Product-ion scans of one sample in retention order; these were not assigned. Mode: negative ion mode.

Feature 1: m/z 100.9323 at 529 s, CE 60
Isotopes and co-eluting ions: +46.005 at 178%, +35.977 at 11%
strong (>30%): 100.9321
medium (5-30%): 77.0895

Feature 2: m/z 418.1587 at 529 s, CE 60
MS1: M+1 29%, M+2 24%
strong (>30%): 118.8984 99.9245
medium (5-30%): 128.1488 61.9867
weak (<5%): 54.0385

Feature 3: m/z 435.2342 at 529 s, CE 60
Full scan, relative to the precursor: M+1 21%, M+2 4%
strong (>30%): 416.4209 236.9330 121.8388 98.9167

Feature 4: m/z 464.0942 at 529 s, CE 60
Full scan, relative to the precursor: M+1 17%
strong (>30%): 164.8352 92.3439 61.9868
medium (5-30%): 351.4472 339.4304 273.9072 140.4848 105.2830 79.7510 78.7735 74.2768 65.8466 50.8069

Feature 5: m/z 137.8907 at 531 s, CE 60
strong (>30%): 100.9243 99.9245
medium (5-30%): 137.8907 101.9228 93.0332
weak (<5%): 58.0459

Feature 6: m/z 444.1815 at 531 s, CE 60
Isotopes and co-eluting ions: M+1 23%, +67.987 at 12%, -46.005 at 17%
strong (>30%): 219.1431 189.2421 154.9669 99.9242

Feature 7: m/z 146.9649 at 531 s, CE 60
strong (>30%): 61.9869

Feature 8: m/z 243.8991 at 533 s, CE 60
strong (>30%): 61.9869

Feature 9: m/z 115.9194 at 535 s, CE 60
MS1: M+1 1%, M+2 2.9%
strong (>30%): 99.9244
medium (5-30%): 115.9194
weak (<5%): 100.9244

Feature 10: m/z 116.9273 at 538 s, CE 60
strong (>30%): 99.9244
medium (5-30%): 116.9272 100.9245

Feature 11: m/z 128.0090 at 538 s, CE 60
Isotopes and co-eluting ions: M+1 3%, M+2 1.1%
strong (>30%): 92.3426
medium (5-30%): 114.1048 90.9614 65.9955 62.6834 59.6088

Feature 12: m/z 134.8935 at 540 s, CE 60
strong (>30%): 134.8935 99.9244
medium (5-30%): 100.9244

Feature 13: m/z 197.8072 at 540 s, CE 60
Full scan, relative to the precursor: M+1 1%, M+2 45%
strong (>30%): 162.8382 160.8416 61.9868
medium (5-30%): 108.9617 92.0790

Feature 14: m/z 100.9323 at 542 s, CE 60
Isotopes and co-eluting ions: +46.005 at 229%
strong (>30%): 99.9244
medium (5-30%): 100.9322 100.9245
weak (<5%): 100.9597

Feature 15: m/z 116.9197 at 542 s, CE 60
strong (>30%): 99.9243
medium (5-30%): 100.9244

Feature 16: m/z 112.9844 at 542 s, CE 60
strong (>30%): 97.9299
weak (<5%): 101.1654 91.2914 90.4062 71.8400 68.0746 66.5235 54.4305

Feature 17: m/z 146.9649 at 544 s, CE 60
strong (>30%): 61.9869
medium (5-30%): 87.9238
weak (<5%): 58.9575

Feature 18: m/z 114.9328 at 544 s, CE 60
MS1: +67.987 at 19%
strong (>30%): 99.9244
medium (5-30%): 97.9299
weak (<5%): 114.9326

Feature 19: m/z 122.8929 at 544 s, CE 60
strong (>30%): 92.3436 87.7917 81.5117 81.3666 78.8902 76.0915 71.2610 71.2551 67.6030

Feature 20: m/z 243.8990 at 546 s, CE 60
strong (>30%): 61.9869
weak (<5%): 89.9242

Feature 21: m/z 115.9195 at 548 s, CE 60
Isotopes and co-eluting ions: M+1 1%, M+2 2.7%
strong (>30%): 99.9244
medium (5-30%): 115.9193
weak (<5%): 100.9245

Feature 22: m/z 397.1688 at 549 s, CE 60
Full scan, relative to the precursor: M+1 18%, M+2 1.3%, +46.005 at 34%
strong (>30%): 116.9273 99.9245
medium (5-30%): 329.8030 223.0399 141.8750 115.9194

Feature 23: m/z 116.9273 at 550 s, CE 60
strong (>30%): 99.9244
medium (5-30%): 116.9272 100.9246

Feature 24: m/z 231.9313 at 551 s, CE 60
strong (>30%): 145.0163 92.3462 92.3402 61.9868 53.7859
medium (5-30%): 101.7734 85.0828 81.2660 79.8309 69.7836 63.4278 55.5246

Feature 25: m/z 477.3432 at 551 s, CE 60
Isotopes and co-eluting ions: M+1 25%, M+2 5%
strong (>30%): 203.6703 177.3027 111.3058 92.3453 92.3394 61.1491

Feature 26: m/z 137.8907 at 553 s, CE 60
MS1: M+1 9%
strong (>30%): 100.9243 99.9243
medium (5-30%): 137.8904 101.9226 93.0330

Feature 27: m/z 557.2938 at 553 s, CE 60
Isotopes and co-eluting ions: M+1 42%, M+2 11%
strong (>30%): 115.9193 99.9243
medium (5-30%): 100.9322
weak (<5%): 498.5163 288.7832 116.9274 116.9197

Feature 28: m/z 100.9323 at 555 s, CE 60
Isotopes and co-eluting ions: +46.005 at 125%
strong (>30%): 99.9244
medium (5-30%): 100.9322 100.9246
weak (<5%): 100.9596

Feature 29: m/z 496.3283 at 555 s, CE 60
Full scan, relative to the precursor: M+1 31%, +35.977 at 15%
strong (>30%): 61.9868
medium (5-30%): 414.0624 350.0225 292.2511 275.9825 100.9150 96.9585 92.0820 78.9574

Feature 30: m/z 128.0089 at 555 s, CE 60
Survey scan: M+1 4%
strong (>30%): 97.0307 61.6496 61.6463

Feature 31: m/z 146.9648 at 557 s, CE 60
strong (>30%): 61.9869
weak (<5%): 87.9237

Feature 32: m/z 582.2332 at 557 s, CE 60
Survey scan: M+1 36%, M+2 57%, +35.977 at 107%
strong (>30%): 125.8720
medium (5-30%): 541.7682 521.0315 446.2237 157.8615 126.8798 111.0677 58.9848

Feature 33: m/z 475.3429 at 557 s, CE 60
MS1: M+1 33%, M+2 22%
strong (>30%): 354.6574 135.1268 134.7127 89.3765 82.3379 74.4189 60.1772

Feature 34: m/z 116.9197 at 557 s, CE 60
strong (>30%): 99.9244
medium (5-30%): 100.9245

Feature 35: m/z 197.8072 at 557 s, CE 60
strong (>30%): 162.8376 61.9868
medium (5-30%): 160.8414 111.9694 80.0757 77.9892 53.9440

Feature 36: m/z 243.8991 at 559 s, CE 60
strong (>30%): 61.9869

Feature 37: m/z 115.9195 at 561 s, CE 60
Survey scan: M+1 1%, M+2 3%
strong (>30%): 99.9244
medium (5-30%): 115.9194 100.9246

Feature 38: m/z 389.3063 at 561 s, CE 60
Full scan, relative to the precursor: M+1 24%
strong (>30%): 361.8050 204.0081 169.9481 103.0144 99.9240 79.1066 70.0044

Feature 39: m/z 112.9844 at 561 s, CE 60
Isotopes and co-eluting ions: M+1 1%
strong (>30%): 97.9300
weak (<5%): 108.3256 68.9941 61.6638 60.1529 51.8475

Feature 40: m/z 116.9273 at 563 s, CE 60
strong (>30%): 99.9244
medium (5-30%): 116.9271 100.9245

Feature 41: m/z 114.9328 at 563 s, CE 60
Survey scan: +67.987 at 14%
strong (>30%): 99.9244
medium (5-30%): 97.9299
weak (<5%): 114.9326

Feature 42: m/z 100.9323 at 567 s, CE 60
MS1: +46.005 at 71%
strong (>30%): 99.9244
medium (5-30%): 100.9322 100.9246
weak (<5%): 100.9598

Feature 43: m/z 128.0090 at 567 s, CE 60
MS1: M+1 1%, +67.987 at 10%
strong (>30%): 78.4997 55.4927 51.5458

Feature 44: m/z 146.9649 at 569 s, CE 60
strong (>30%): 61.9869
medium (5-30%): 87.9238
weak (<5%): 58.9575

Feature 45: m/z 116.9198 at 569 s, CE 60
strong (>30%): 99.9244
medium (5-30%): 100.9245

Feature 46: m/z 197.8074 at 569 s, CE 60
strong (>30%): 162.8381 160.8413 61.9867
medium (5-30%): 158.2008 58.0475

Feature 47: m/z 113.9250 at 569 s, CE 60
strong (>30%): 97.9299
medium (5-30%): 113.9252

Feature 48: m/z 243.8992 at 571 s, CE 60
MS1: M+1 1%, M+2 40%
strong (>30%): 61.9869
weak (<5%): 99.9245

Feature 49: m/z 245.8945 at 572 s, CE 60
strong (>30%): 61.9869
medium (5-30%): 92.3436
weak (<5%): 219.8185 119.5220 112.4358 88.0070 64.1031 61.1808 54.8722

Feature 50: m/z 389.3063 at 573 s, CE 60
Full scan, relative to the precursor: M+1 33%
strong (>30%): 245.7941 196.0458 67.9202 64.4048 53.8587 51.1790

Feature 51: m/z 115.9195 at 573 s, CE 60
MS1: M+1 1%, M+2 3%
strong (>30%): 99.9244
medium (5-30%): 115.9194
weak (<5%): 100.9245

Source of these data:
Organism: Rattus norvegicus
MS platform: Thermo Q Exactive Orbitrap
Preparation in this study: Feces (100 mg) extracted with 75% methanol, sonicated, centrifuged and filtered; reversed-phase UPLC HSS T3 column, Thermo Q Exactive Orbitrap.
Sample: treatment: normal saline (CCl4 model control); time: 2 weeks; material: feces; health: CCl4-induced liver fibrosis; chromatography: Reversed phase; ACQUITY UPLC HSS T3 (100 x 2.1mm, 1.8um)
Dataset: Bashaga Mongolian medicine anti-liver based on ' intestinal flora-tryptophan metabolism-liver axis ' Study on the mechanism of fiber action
